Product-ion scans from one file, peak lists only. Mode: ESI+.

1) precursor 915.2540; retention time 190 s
strong (>30%): 516.1118 915.2543

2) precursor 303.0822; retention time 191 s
strong (>30%): 62.0191 165.0065 223.9433 224.9457 225.0096
medium (5-30%): 61.0112 63.0224 71.9299 90.9478 92.0273 179.9532 180.9543 183.0167 224.9108 241.9540 242.9563 264.0765

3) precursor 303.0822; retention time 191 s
strong (>30%): 62.0191 165.0067 223.9423 224.9455
medium (5-30%): 61.0113 63.0185 63.0225 180.9555 183.0176 225.0097 241.9545 242.9563 264.0750

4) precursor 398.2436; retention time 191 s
strong (>30%): 398.2440
weak (<5%): 396.2277

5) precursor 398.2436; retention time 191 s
strong (>30%): 177.0542

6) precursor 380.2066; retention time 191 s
strong (>30%): 380.2067

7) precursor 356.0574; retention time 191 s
strong (>30%): 79.0214 163.0390

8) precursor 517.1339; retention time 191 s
strong (>30%): 517.1339
weak (<5%): 511.1793

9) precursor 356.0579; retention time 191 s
strong (>30%): 356.0579
medium (5-30%): 303.0823

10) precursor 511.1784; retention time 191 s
strong (>30%): 511.1793

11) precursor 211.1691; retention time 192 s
strong (>30%): 211.1691

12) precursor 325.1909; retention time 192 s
strong (>30%): 325.1910
weak (<5%): 293.1161

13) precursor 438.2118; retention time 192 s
strong (>30%): 438.2118

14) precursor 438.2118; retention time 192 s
strong (>30%): 70.0656 438.2115

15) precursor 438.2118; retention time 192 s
strong (>30%): 70.0657 438.2110
medium (5-30%): 92.0255

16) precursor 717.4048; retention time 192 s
strong (>30%): 469.0725 717.4048

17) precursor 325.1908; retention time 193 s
strong (>30%): 325.1908
medium (5-30%): 187.0023

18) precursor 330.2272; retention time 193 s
strong (>30%): 70.0657 330.2264
medium (5-30%): 130.0862

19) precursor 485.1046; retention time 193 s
strong (>30%): 92.0266 485.1059

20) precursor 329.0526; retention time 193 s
strong (>30%): 301.0695 329.0526
medium (5-30%): 286.0453 287.0517 302.0727

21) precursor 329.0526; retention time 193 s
strong (>30%): 69.0342 79.0217 85.0289 98.9843 215.1068 259.0971 273.1833 301.0703 301.1795

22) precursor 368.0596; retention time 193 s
strong (>30%): 301.0695 329.0526
medium (5-30%): 286.0453 287.0517 302.0727 368.0596
weak (<5%): 330.0523

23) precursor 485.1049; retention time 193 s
strong (>30%): 323.0525 485.1053

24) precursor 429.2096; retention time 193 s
strong (>30%): 176.0086 240.9873 256.9596 273.9624 301.9573 319.0013
medium (5-30%): 162.9731 177.0063 191.9774 195.9485 204.0001 208.9801 219.0099 219.9724 221.0056 223.9434 236.9751 241.9906 242.9829 247.0047 255.9628 264.9696 275.9579 282.0139 299.9620 302.9595 303.9523 320.9966

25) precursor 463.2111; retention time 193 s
strong (>30%): 176.0086 240.9873 256.9596 301.0694 301.9573 319.0013 449.1075
medium (5-30%): 177.0063 191.9774 204.0000 219.0099 219.9724 221.0056 223.9434 236.9751 242.9830 245.0264 247.0047 264.9698 273.9623 275.9579 282.0139 302.0727 329.0525 329.1747 368.0596 450.1113 458.1446

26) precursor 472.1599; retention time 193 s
strong (>30%): 472.1599
medium (5-30%): 286.0453 287.0517

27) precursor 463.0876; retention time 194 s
strong (>30%): 463.0876
medium (5-30%): 336.0421
weak (<5%): 309.1701 337.0409 390.2123

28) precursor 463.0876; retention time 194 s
strong (>30%): 286.0470 301.0704
medium (5-30%): 287.0547
weak (<5%): 463.0806

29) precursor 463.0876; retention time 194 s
strong (>30%): 286.0469 301.0705
medium (5-30%): 287.0548

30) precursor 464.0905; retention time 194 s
strong (>30%): 463.0875
medium (5-30%): 464.0905
